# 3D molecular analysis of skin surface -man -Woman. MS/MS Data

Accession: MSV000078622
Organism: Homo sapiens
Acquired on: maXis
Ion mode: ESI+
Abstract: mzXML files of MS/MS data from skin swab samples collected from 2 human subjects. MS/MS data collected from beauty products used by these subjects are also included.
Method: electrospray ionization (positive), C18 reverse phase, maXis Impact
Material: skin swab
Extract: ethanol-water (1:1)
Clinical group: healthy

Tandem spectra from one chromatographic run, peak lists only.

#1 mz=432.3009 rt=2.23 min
mz[120.082]=31
mz[174.024]=32
mz[283.149]=27
mz[295.004]=38
mz[295.065]=27
mz[312.140]=30
mz[327.196]=28
mz[355.124]=30
mz[373.129]=100
mz[376.076]=28
mz[383.140]=32
mz[412.249]=34
mz[415.190]=30
mz[415.247]=63

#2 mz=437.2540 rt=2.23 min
mz[78.975]=82
mz[170.093]=78
mz[227.126]=76
mz[265.136]=82
mz[357.367]=91
mz[367.188]=80
mz[381.133]=93
mz[402.092]=84
mz[407.068]=80
mz[417.069]=93
mz[418.473]=100
mz[434.215]=98
mz[434.897]=80
mz[435.171]=93

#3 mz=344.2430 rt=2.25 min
mz[123.046]=18
mz[139.038]=30
mz[153.052]=28
mz[154.061]=23
mz[173.049]=20
mz[177.106]=23
mz[185.078]=43
mz[221.144]=32
mz[222.760]=19
mz[309.156]=21
mz[327.202]=100
mz[328.188]=21
mz[328.213]=22
mz[342.187]=22

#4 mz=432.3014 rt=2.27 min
mz[107.066]=24
mz[129.089]=24
mz[177.111]=43
mz[231.181]=26
mz[233.112]=26
mz[234.143]=31
mz[249.034]=26
mz[265.168]=28
mz[303.174]=31
mz[323.191]=28
mz[328.147]=26
mz[364.090]=26
mz[373.130]=59
mz[415.255]=100

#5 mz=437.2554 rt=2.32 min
mz[99.099]=48
mz[180.074]=52
mz[183.101]=45
mz[209.077]=53
mz[241.143]=47
mz[257.140]=84
mz[339.219]=48
mz[341.109]=48
mz[349.224]=63
mz[384.036]=47
mz[430.026]=49
mz[434.204]=58
mz[435.134]=50
mz[435.220]=100

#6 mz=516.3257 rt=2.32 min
mz[214.128]=17
mz[285.283]=19
mz[305.165]=24
mz[328.230]=19
mz[342.062]=19
mz[345.153]=19
mz[354.154]=17
mz[393.212]=17
mz[440.033]=24
mz[493.127]=18
mz[496.939]=20
mz[499.274]=100
mz[500.272]=64
mz[501.284]=40

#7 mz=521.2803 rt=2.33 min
mz[103.056]=66
mz[223.087]=68
mz[246.076]=66
mz[251.900]=71
mz[290.092]=77
mz[305.058]=100
mz[310.127]=83
mz[370.103]=71
mz[397.806]=75
mz[402.999]=86
mz[404.818]=72
mz[461.127]=72
mz[485.152]=72
mz[517.998]=74

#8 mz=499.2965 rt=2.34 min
mz[131.073]=54
mz[133.084]=71
mz[175.102]=55
mz[181.077]=54
mz[186.080]=55
mz[207.091]=70
mz[209.077]=100
mz[241.147]=78
mz[271.091]=95
mz[272.197]=57
mz[411.212]=64
mz[432.117]=57
mz[455.189]=60
mz[497.254]=95

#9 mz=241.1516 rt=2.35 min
mz[89.047]=67
mz[109.023]=60
mz[138.062]=52
mz[174.066]=71
mz[183.101]=59
mz[197.139]=79
mz[198.126]=91
mz[205.125]=69
mz[207.125]=65
mz[207.136]=56
mz[222.080]=56
mz[225.109]=78
mz[239.023]=100
mz[239.123]=83

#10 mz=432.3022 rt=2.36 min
mz[133.088]=46
mz[233.085]=43
mz[267.048]=39
mz[274.144]=86
mz[284.121]=48
mz[285.075]=41
mz[300.174]=47
mz[304.096]=41
mz[329.060]=46
mz[336.753]=47
mz[344.115]=39
mz[413.235]=41
mz[415.251]=100
mz[416.252]=93

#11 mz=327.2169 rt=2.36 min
mz[111.119]=45
mz[111.153]=36
mz[133.086]=36
mz[150.023]=35
mz[155.014]=35
mz[155.185]=37
mz[187.065]=41
mz[221.139]=35
mz[235.046]=34
mz[235.931]=40
mz[267.174]=36
mz[285.278]=79
mz[286.282]=71
mz[325.163]=100

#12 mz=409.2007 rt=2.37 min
mz[111.071]=68
mz[120.082]=66
mz[125.953]=66
mz[143.116]=63
mz[191.202]=65
mz[192.948]=78
mz[246.994]=72
mz[297.082]=72
mz[310.094]=79
mz[363.119]=65
mz[386.215]=100
mz[395.211]=87
mz[407.181]=69
mz[407.690]=68

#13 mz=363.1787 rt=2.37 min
mz[114.060]=70
mz[120.086]=79
mz[135.074]=74
mz[166.022]=70
mz[223.084]=100
mz[246.925]=89
mz[250.097]=95
mz[251.074]=81
mz[255.081]=79
mz[313.086]=72
mz[317.082]=68
mz[329.201]=79
mz[352.149]=74
mz[361.135]=81

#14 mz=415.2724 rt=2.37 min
mz[112.114]=35
mz[126.966]=33
mz[133.090]=29
mz[135.002]=34
mz[177.114]=29
mz[249.085]=29
mz[335.032]=31
mz[357.088]=31
mz[366.105]=35
mz[397.132]=44
mz[399.264]=31
mz[401.234]=100
mz[413.185]=48
mz[413.323]=33

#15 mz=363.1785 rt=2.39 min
mz[110.037]=70
mz[142.985]=89
mz[169.080]=71
mz[195.063]=79
mz[197.049]=71
mz[201.980]=70
mz[228.926]=75
mz[242.112]=70
mz[247.144]=71
mz[250.135]=75
mz[250.749]=84
mz[292.136]=100
mz[301.057]=100
mz[337.243]=78

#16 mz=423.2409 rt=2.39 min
mz[110.023]=83
mz[151.004]=81
mz[175.075]=80
mz[194.993]=91
mz[209.083]=76
mz[268.079]=86
mz[287.064]=78
mz[302.170]=90
mz[331.102]=100
mz[376.114]=88
mz[377.076]=78
mz[378.155]=93
mz[388.185]=75
mz[403.194]=76

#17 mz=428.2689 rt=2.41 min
mz[164.189]=12
mz[173.085]=12
mz[189.122]=11
mz[275.110]=11
mz[298.291]=15
mz[323.199]=13
mz[324.129]=15
mz[349.120]=12
mz[351.181]=11
mz[369.131]=18
mz[411.222]=100
mz[412.223]=44
mz[413.234]=11
mz[420.404]=13

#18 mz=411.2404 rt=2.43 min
mz[99.046]=48
mz[111.046]=25
mz[135.044]=24
mz[184.072]=23
mz[189.111]=29
mz[199.102]=23
mz[209.083]=23
mz[257.151]=29
mz[262.144]=30
mz[280.144]=29
mz[347.119]=23
mz[369.953]=31
mz[378.685]=23
mz[409.183]=100

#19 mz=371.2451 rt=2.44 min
mz[133.086]=65
mz[169.095]=63
mz[177.066]=58
mz[177.112]=81
mz[185.113]=58
mz[209.081]=64
mz[255.068]=63
mz[309.127]=61
mz[314.200]=63
mz[322.080]=100
mz[327.203]=58
mz[337.685]=61
mz[352.142]=65
mz[369.230]=86

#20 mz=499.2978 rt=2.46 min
mz[110.071]=70
mz[133.087]=70
mz[187.099]=76
mz[207.102]=66
mz[227.031]=68
mz[287.153]=85
mz[305.159]=91
mz[306.098]=76
mz[330.096]=68
mz[349.183]=100
mz[433.206]=99
mz[455.262]=76
mz[497.168]=71
mz[497.233]=73

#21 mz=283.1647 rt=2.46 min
mz[123.117]=26
mz[145.125]=33
mz[158.998]=26
mz[165.098]=29
mz[167.137]=26
mz[184.050]=27
mz[191.054]=26
mz[220.124]=33
mz[227.066]=30
mz[236.078]=29
mz[241.022]=30
mz[249.136]=26
mz[265.143]=84
mz[281.136]=100

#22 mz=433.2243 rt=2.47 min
mz[213.843]=11
mz[221.139]=16
mz[266.174]=10
mz[288.096]=11
mz[303.089]=15
mz[309.184]=10
mz[327.199]=11
mz[342.143]=13
mz[376.300]=11
mz[384.200]=11
mz[401.861]=12
mz[415.254]=100
mz[416.256]=22
mz[431.204]=11

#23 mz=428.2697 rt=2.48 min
mz[111.041]=12
mz[113.059]=7
mz[173.153]=6
mz[244.042]=7
mz[250.018]=8
mz[265.147]=9
mz[279.102]=6
mz[305.155]=9
mz[354.075]=8
mz[361.165]=7
mz[385.692]=7
mz[410.196]=7
mz[411.223]=100
mz[412.222]=26

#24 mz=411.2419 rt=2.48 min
mz[111.049]=100
mz[117.068]=50
mz[126.073]=50
mz[136.064]=52
mz[155.068]=79
mz[176.178]=56
mz[217.118]=53
mz[338.109]=46
mz[363.149]=47
mz[366.144]=46
mz[372.108]=54
mz[374.692]=53
mz[407.252]=53
mz[409.186]=63

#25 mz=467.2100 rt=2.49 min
mz[145.044]=51
mz[181.042]=48
mz[209.079]=100
mz[278.348]=67
mz[283.148]=54
mz[296.849]=47
mz[298.136]=55
mz[301.102]=49
mz[317.068]=48
mz[345.057]=53
mz[361.014]=60
mz[371.114]=55
mz[378.035]=51
mz[450.168]=60

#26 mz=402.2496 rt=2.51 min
mz[146.117]=38
mz[149.057]=48
mz[195.127]=46
mz[235.114]=38
mz[275.071]=48
mz[279.138]=39
mz[286.171]=60
mz[307.157]=47
mz[313.087]=44
mz[340.356]=39
mz[359.093]=45
mz[386.231]=56
mz[399.833]=100
mz[400.315]=38

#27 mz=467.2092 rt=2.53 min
mz[133.081]=70
mz[136.096]=82
mz[149.101]=83
mz[159.961]=80
mz[163.061]=90
mz[166.980]=77
mz[226.090]=92
mz[283.066]=72
mz[296.003]=78
mz[312.127]=77
mz[317.057]=78
mz[321.052]=75
mz[454.982]=100
mz[455.251]=78

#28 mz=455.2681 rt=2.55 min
mz[97.031]=31
mz[133.088]=42
mz[151.095]=29
mz[174.077]=27
mz[177.112]=70
mz[211.076]=27
mz[239.170]=26
mz[243.123]=50
mz[247.139]=26
mz[261.131]=100
mz[271.155]=28
mz[315.292]=28
mz[411.230]=28
mz[453.211]=30

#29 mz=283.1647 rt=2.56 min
mz[79.988]=29
mz[99.052]=39
mz[173.091]=27
mz[178.223]=30
mz[221.035]=28
mz[230.063]=31
mz[247.137]=34
mz[251.080]=56
mz[259.214]=33
mz[260.086]=28
mz[265.141]=72
mz[265.759]=27
mz[281.067]=27
mz[281.136]=100

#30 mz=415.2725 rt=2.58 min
mz[136.096]=52
mz[151.095]=51
mz[191.098]=58
mz[193.081]=53
mz[221.141]=55
mz[222.143]=100
mz[223.039]=57
mz[225.095]=62
mz[231.084]=52
mz[271.017]=52
mz[289.114]=57
mz[299.199]=62
mz[328.187]=61
mz[413.230]=53

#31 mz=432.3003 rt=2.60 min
mz[133.088]=11
mz[139.077]=4
mz[177.114]=7
mz[221.138]=8
mz[252.126]=4
mz[309.199]=5
mz[320.101]=5
mz[321.298]=4
mz[366.060]=4
mz[410.407]=5
mz[415.254]=100
mz[416.259]=22
mz[417.256]=8
mz[418.261]=5

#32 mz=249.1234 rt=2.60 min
mz[109.069]=40
mz[127.058]=36
mz[128.061]=35
mz[139.920]=37
mz[145.068]=34
mz[169.080]=34
mz[170.992]=34
mz[179.076]=38
mz[187.083]=35
mz[193.060]=73
mz[203.072]=41
mz[204.063]=39
mz[213.131]=34
mz[247.098]=100

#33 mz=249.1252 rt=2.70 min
mz[129.080]=51
mz[138.062]=52
mz[157.066]=97
mz[159.079]=52
mz[186.034]=48
mz[186.119]=51
mz[199.038]=67
mz[202.956]=51
mz[205.085]=60
mz[209.120]=62
mz[217.146]=68
mz[219.101]=44
mz[231.117]=100
mz[247.132]=70

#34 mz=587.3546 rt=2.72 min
mz[109.071]=40
mz[111.045]=63
mz[133.086]=100
mz[173.085]=53
mz[219.137]=47
mz[249.114]=47
mz[261.133]=51
mz[331.177]=57
mz[343.095]=55
mz[349.186]=43
mz[481.261]=54
mz[507.297]=42
mz[543.303]=43
mz[569.313]=48

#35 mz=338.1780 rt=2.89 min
mz[120.137]=18
mz[133.081]=17
mz[151.038]=17
mz[215.061]=16
mz[230.104]=28
mz[280.117]=17
mz[283.149]=18
mz[292.068]=17
mz[294.092]=17
mz[296.088]=19
mz[327.172]=100
mz[327.671]=55
mz[335.656]=28
mz[336.160]=17

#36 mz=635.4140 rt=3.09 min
mz[131.075]=39
mz[133.086]=100
mz[134.091]=55
mz[177.114]=57
mz[307.149]=51
mz[344.126]=45
mz[353.214]=60
mz[388.165]=44
mz[426.756]=61
mz[439.136]=41
mz[491.285]=46
mz[517.296]=40
mz[517.505]=47
mz[526.154]=53

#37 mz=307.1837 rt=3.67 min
mz[77.108]=32
mz[95.049]=36
mz[107.047]=67
mz[126.006]=30
mz[131.050]=100
mz[147.083]=44
mz[160.984]=32
mz[179.074]=33
mz[203.138]=35
mz[206.115]=28
mz[255.157]=38
mz[291.191]=30
mz[297.944]=36
mz[305.138]=79

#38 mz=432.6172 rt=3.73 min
mz[102.067]=63
mz[133.089]=58
mz[146.091]=65
mz[155.097]=75
mz[177.111]=100
mz[181.055]=57
mz[199.121]=95
mz[221.141]=71
mz[243.156]=68
mz[279.840]=43
mz[387.099]=65
mz[415.189]=50
mz[415.230]=46
mz[430.253]=45

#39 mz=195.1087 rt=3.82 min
mz[105.070]=100
mz[106.074]=57
mz[123.128]=82
mz[152.055]=87
mz[161.065]=93
mz[165.063]=84
mz[169.193]=58
mz[173.916]=15
mz[177.011]=48
mz[193.075]=73
mz[193.172]=46

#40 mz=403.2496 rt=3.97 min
mz[91.056]=30
mz[97.111]=34
mz[139.112]=28
mz[145.058]=30
mz[163.048]=34
mz[196.957]=27
mz[217.107]=31
mz[255.135]=29
mz[308.113]=29
mz[330.143]=29
mz[368.133]=30
mz[385.227]=56
mz[387.206]=100
mz[388.202]=44

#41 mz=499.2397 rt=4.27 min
mz[91.058]=65
mz[137.057]=66
mz[176.071]=68
mz[225.114]=65
mz[239.157]=66
mz[242.083]=65
mz[251.082]=65
mz[271.095]=97
mz[400.927]=79
mz[411.232]=73
mz[447.244]=74
mz[461.315]=69
mz[473.414]=100
mz[497.300]=69

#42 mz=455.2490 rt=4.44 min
mz[124.081]=62
mz[133.087]=100
mz[138.006]=76
mz[143.109]=67
mz[199.125]=65
mz[219.115]=77
mz[225.049]=68
mz[259.043]=63
mz[265.141]=74
mz[292.912]=66
mz[333.361]=68
mz[348.116]=65
mz[437.248]=81
mz[452.314]=68

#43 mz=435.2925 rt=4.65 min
mz[173.140]=35
mz[291.164]=26
mz[293.177]=28
mz[299.153]=27
mz[309.099]=28
mz[314.143]=26
mz[319.149]=26
mz[352.231]=35
mz[352.380]=30
mz[373.202]=30
mz[375.211]=28
mz[389.652]=27
mz[433.252]=100
mz[433.293]=27

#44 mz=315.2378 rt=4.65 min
mz[97.061]=64
mz[137.058]=60
mz[187.113]=58
mz[187.151]=55
mz[193.997]=57
mz[221.036]=63
mz[225.145]=53
mz[237.075]=72
mz[249.159]=81
mz[251.202]=57
mz[261.187]=83
mz[269.168]=71
mz[270.178]=53
mz[295.230]=100

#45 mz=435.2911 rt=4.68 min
mz[118.888]=42
mz[124.074]=37
mz[185.066]=46
mz[253.203]=38
mz[271.206]=39
mz[291.157]=39
mz[355.262]=39
mz[365.276]=41
mz[378.220]=35
mz[379.207]=36
mz[392.150]=34
mz[417.357]=36
mz[433.209]=34
mz[433.261]=100

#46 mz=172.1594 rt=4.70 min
mz[112.018]=40
mz[113.099]=50
mz[114.095]=55
mz[115.037]=100
mz[128.107]=58
mz[131.011]=52
mz[142.123]=49
mz[142.146]=13
mz[155.108]=41
mz[155.969]=39
mz[158.116]=47
mz[170.111]=45

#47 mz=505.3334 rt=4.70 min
mz[221.135]=40
mz[235.787]=43
mz[249.892]=46
mz[266.816]=41
mz[285.141]=41
mz[294.815]=50
mz[314.665]=47
mz[369.711]=41
mz[383.287]=43
mz[403.245]=43
mz[438.343]=43
mz[442.164]=40
mz[480.660]=42
mz[503.291]=100

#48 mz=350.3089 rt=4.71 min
mz[102.055]=100
mz[128.065]=89
mz[137.056]=81
mz[155.088]=91
mz[155.110]=96
mz[159.073]=81
mz[188.116]=93
mz[206.083]=91
mz[213.752]=83
mz[243.010]=85
mz[252.193]=81
mz[263.127]=83
mz[281.103]=85
mz[327.995]=81

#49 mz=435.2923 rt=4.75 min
mz[90.982]=46
mz[107.085]=49
mz[125.061]=50
mz[131.052]=49
mz[177.111]=47
mz[249.147]=68
mz[263.115]=53
mz[294.146]=52
mz[303.107]=51
mz[338.127]=52
mz[345.197]=48
mz[354.123]=58
mz[433.211]=68
mz[433.253]=100

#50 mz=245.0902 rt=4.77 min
mz[105.048]=62
mz[111.081]=100
mz[120.108]=98
mz[147.136]=71
mz[183.147]=89
mz[183.222]=36
mz[191.051]=82
mz[193.880]=16
mz[204.977]=62
mz[209.088]=87

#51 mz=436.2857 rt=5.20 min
mz[105.070]=80
mz[127.110]=81
mz[134.995]=78
mz[161.047]=80
mz[171.136]=92
mz[186.134]=80
mz[311.152]=100
mz[319.175]=77
mz[334.208]=77
mz[337.202]=80
mz[396.208]=84
mz[401.201]=77
mz[421.759]=84
mz[433.257]=97

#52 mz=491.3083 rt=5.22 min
mz[135.083]=15
mz[149.134]=13
mz[171.139]=12
mz[279.234]=15
mz[309.155]=12
mz[359.219]=15
mz[453.335]=17
mz[458.254]=13
mz[473.298]=18
mz[473.519]=13
mz[488.303]=20
mz[489.267]=100
mz[489.316]=19
mz[489.770]=39

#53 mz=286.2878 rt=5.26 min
mz[76.091]=10
mz[92.088]=9
mz[98.976]=9
mz[108.092]=10
mz[139.110]=12
mz[156.068]=11
mz[192.174]=13
mz[211.061]=11
mz[238.255]=17
mz[267.997]=9
mz[268.264]=100
mz[269.265]=14
mz[269.290]=12
mz[270.277]=11

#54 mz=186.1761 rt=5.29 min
mz[106.903]=33
mz[142.122]=100
mz[145.883]=13
mz[147.929]=37
mz[156.165]=35
mz[156.855]=29
mz[161.130]=69
mz[170.059]=52

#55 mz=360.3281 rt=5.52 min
mz[88.077]=61
mz[114.086]=41
mz[118.853]=57
mz[133.104]=40
mz[138.997]=40
mz[158.970]=35
mz[217.146]=38
mz[255.232]=100
mz[255.258]=40
mz[303.904]=33
mz[304.053]=41
mz[307.052]=43
mz[326.184]=33
mz[346.717]=39

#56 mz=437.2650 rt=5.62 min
mz[199.168]=91
mz[221.158]=30
mz[228.966]=49
mz[265.164]=33
mz[279.241]=34
mz[307.174]=29
mz[350.716]=30
mz[351.200]=35
mz[397.162]=100
mz[416.181]=35
mz[434.294]=29
mz[434.751]=37
mz[435.199]=45
mz[435.270]=38

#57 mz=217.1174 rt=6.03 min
mz[84.016]=8
mz[140.038]=29
mz[160.142]=14
mz[174.078]=54
mz[186.105]=100
mz[195.026]=15
mz[199.105]=48
mz[199.147]=51

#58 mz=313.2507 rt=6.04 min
mz[102.093]=74
mz[124.834]=65
mz[172.933]=68
mz[193.055]=77
mz[195.223]=64
mz[202.916]=84
mz[209.174]=74
mz[216.144]=83
mz[221.034]=100
mz[229.787]=71
mz[251.174]=71
mz[268.150]=70
mz[274.166]=74
mz[311.163]=64

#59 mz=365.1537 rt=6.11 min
mz[105.035]=59
mz[123.114]=45
mz[149.022]=67
mz[225.273]=52
mz[252.152]=63
mz[295.246]=61
mz[305.245]=59
mz[317.205]=53
mz[321.975]=61
mz[347.029]=54
mz[347.893]=83
mz[348.242]=45
mz[353.120]=45
mz[363.159]=100

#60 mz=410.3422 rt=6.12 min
mz[121.104]=60
mz[130.054]=68
mz[150.049]=60
mz[154.093]=62
mz[175.109]=60
mz[209.053]=60
mz[271.980]=100
mz[294.200]=68
mz[350.872]=72
mz[350.917]=62
mz[353.692]=60
mz[371.168]=94
mz[391.305]=61
mz[395.289]=68

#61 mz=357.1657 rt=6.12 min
mz[135.004]=65
mz[180.105]=61
mz[213.104]=100
mz[245.192]=65
mz[255.115]=66
mz[279.241]=69
mz[284.010]=87
mz[299.157]=68
mz[315.176]=98
mz[338.334]=74
mz[339.244]=77
mz[342.300]=85
mz[342.333]=61
mz[355.384]=77

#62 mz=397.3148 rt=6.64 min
mz[121.069]=70
mz[129.068]=90
mz[133.087]=86
mz[151.152]=75
mz[185.041]=71
mz[190.124]=83
mz[201.038]=76
mz[221.158]=87
mz[270.242]=76
mz[271.153]=100
mz[335.256]=79
mz[360.206]=76
mz[371.280]=94
mz[395.328]=89

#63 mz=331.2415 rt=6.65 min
mz[135.006]=55
mz[147.118]=81
mz[151.099]=68
mz[185.131]=77
mz[227.197]=66
mz[240.991]=91
mz[245.042]=79
mz[266.240]=77
mz[281.162]=70
mz[293.169]=79
mz[294.298]=87
mz[310.681]=94
mz[323.211]=100
mz[328.697]=89

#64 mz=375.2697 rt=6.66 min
mz[194.126]=74
mz[194.159]=87
mz[219.112]=75
mz[219.946]=74
mz[228.194]=87
mz[261.157]=79
mz[291.156]=91
mz[295.255]=77
mz[307.159]=100
mz[313.310]=75
mz[331.133]=79
mz[333.196]=74
mz[337.314]=96
mz[372.337]=77

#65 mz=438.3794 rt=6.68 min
mz[114.094]=60
mz[132.101]=61
mz[175.140]=59
mz[253.151]=61
mz[279.240]=60
mz[315.187]=76
mz[351.994]=72
mz[376.178]=74
mz[377.151]=59
mz[380.326]=61
mz[402.261]=65
mz[412.265]=75
mz[421.343]=100
mz[423.303]=66

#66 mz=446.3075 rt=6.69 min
mz[156.135]=38
mz[257.942]=40
mz[265.260]=39
mz[282.187]=42
mz[295.214]=45
mz[310.308]=53
mz[404.259]=41
mz[443.329]=100
mz[443.812]=38
mz[444.001]=41
mz[444.282]=72
mz[444.335]=87
mz[444.341]=41
mz[444.405]=58

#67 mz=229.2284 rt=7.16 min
mz[102.947]=76
mz[103.074]=88
mz[109.103]=85
mz[124.125]=95
mz[126.901]=79
mz[147.065]=78
mz[173.152]=74
mz[175.148]=76
mz[191.178]=76
mz[211.133]=85
mz[212.207]=72
mz[217.154]=100
mz[227.151]=86
mz[227.173]=91

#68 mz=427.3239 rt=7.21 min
mz[133.088]=14
mz[151.097]=31
mz[185.098]=11
mz[191.102]=10
mz[257.102]=15
mz[285.290]=10
mz[313.342]=12
mz[347.317]=100
mz[348.315]=11
mz[382.285]=13
mz[385.733]=12
mz[411.381]=11
mz[417.242]=12
mz[425.286]=17

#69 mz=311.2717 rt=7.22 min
mz[149.129]=84
mz[153.158]=82
mz[155.102]=67
mz[169.009]=78
mz[181.166]=69
mz[185.098]=71
mz[200.891]=96
mz[221.048]=100
mz[243.037]=78
mz[263.161]=67
mz[280.812]=71
mz[307.208]=61
mz[309.234]=69

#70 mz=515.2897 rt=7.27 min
mz[133.087]=89
mz[177.115]=42
mz[188.102]=68
mz[190.125]=46
mz[261.897]=42
mz[307.274]=50
mz[347.302]=47
mz[350.758]=43
mz[360.153]=42
mz[411.302]=64
mz[443.368]=46
mz[513.196]=54
mz[513.305]=62
mz[513.360]=100

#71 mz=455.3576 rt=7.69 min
mz[112.860]=75
mz[134.048]=83
mz[162.045]=80
mz[189.050]=93
mz[205.255]=80
mz[209.055]=75
mz[219.135]=76
mz[246.133]=100
mz[313.292]=90
mz[338.953]=73
mz[406.732]=80
mz[412.272]=75
mz[445.280]=70
mz[453.320]=73

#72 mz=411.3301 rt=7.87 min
mz[134.108]=80
mz[177.161]=82
mz[221.756]=98
mz[231.210]=100
mz[237.218]=78
mz[288.966]=73
mz[317.090]=78
mz[343.286]=75
mz[347.191]=88
mz[363.382]=73
mz[367.212]=78
mz[401.408]=86
mz[409.277]=100
mz[409.453]=92

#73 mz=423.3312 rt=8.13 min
mz[153.004]=87
mz[175.187]=79
mz[186.137]=72
mz[217.234]=89
mz[252.055]=79
mz[254.272]=91
mz[299.256]=68
mz[332.790]=89
mz[340.223]=100
mz[377.052]=72
mz[382.423]=75
mz[409.471]=68
mz[416.248]=79
mz[423.333]=77

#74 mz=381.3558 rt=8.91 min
mz[158.047]=59
mz[242.930]=46
mz[247.010]=39
mz[247.793]=63
mz[249.013]=41
mz[251.809]=37
mz[273.022]=43
mz[279.069]=52
mz[306.847]=43
mz[315.009]=100
mz[324.922]=40
mz[352.101]=46
mz[365.268]=41
mz[379.328]=55

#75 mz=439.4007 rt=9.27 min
mz[220.170]=26
mz[243.272]=31
mz[314.990]=27
mz[325.358]=26
mz[360.762]=26
mz[364.016]=28
mz[367.979]=33
mz[373.354]=30
mz[378.210]=26
mz[393.276]=38
mz[401.033]=27
mz[424.441]=28
mz[437.141]=32
mz[437.217]=100

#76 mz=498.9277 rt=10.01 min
mz[158.967]=18
mz[226.954]=100
mz[227.959]=18
mz[271.325]=21
mz[349.180]=17
mz[362.925]=19
mz[364.930]=20
mz[365.931]=27
mz[374.719]=19
mz[429.177]=16
mz[495.551]=20
mz[496.576]=22
mz[497.325]=18
mz[497.378]=24

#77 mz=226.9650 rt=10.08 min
mz[90.978]=59
mz[115.931]=9
mz[142.117]=32
mz[144.963]=100
mz[145.959]=61
mz[149.131]=18
mz[155.139]=67
mz[158.102]=50
mz[167.143]=41
mz[181.075]=58
mz[209.156]=41
mz[213.193]=50
mz[225.146]=79
